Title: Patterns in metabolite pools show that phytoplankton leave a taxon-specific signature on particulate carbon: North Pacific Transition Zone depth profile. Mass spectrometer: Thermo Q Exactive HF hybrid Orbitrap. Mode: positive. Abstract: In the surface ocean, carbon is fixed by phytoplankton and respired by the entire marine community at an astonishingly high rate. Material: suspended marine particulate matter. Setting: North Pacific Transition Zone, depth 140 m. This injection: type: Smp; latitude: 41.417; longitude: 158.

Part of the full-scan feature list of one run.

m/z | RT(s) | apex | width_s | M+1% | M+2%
210.160 | 137 | 2.9e5 | 6 | - | -
239.175 | 138 | 3.5e5 | 5 | - | -
182.118 | 138 | 6.4e6 | 15 | 11 | -
151.096 | 138 | 3.4e6 | 4 | - | -
168.123 | 138 | 2.2e6 | 4 | - | -
132.102 | 138 | 1.8e6 | 5 | 5 | -
239.139 | 138 | 1.2e6 | 5 | 13 | -
165.113 | 138 | 7.6e5 | 5 | 9 | -
282.170 | 138 | 4.3e5 | 8 | - | -
166.097 | 138 | 3.9e5 | 135 | - | -
130.086 | 138 | 2.9e5 | 5 | - | -
124.087 | 139 | 7.2e6 | 4 | 7 | 1
125.082 | 139 | 2.2e6 | 4 | 4 | 17
200.128 | 139 | 1.9e6 | 20 | 12 | -
153.074 | 139 | 1.7e6 | 5 | 9 | -
97.076 | 139 | 8.5e5 | 7 | 6 | -
100.076 | 139 | 8.1e5 | 5 | - | -
185.100 | 139 | 7.6e5 | 5 | 10 | 13
247.166 | 139 | 6.5e5 | 4 | - | -
164.107 | 139 | 2.9e5 | 18 | - | -
315.300 | 139 | 2.8e5 | 7 | 16 | -
163.098 | 139 | 2.7e5 | 6 | - | -
98.072 | 140 | 1.2e6 | 5 | - | -
110.072 | 140 | 7.9e5 | 31 | - | -
111.056 | 140 | 5.5e5 | 545 | - | -
109.076 | 140 | 5.4e5 | 266 | 7 | -
244.154 | 140 | 4.1e5 | 4 | - | -
90.092 | 141 | 8.7e5 | 217 | - | -
101.071 | 142 | 2.4e6 | 10 | 5 | -
125.071 | 142 | 1.6e6 | 15 | 8 | -
126.103 | 142 | 3.5e5 | 27 | - | -
284.149 | 143 | 3.3e5 | 11 | 15 | -
124.041 | 146 | 3.3e5 | 36 | - | -
128.082 | 146 | 2.7e5 | 153 | - | -
119.086 | 148 | 2.8e5 | 15 | - | -
100.076 | 164 | 6.6e5 | 49 | 6 | -
296.046 | 166 | 3.5e5 | 181 | - | -
168.096 | 176 | 2.7e5 | 21 | - | -
101.071 | 179 | 1.2e6 | 360 | 5 | -
400.244 | 184 | 5.3e5 | 437 | - | -
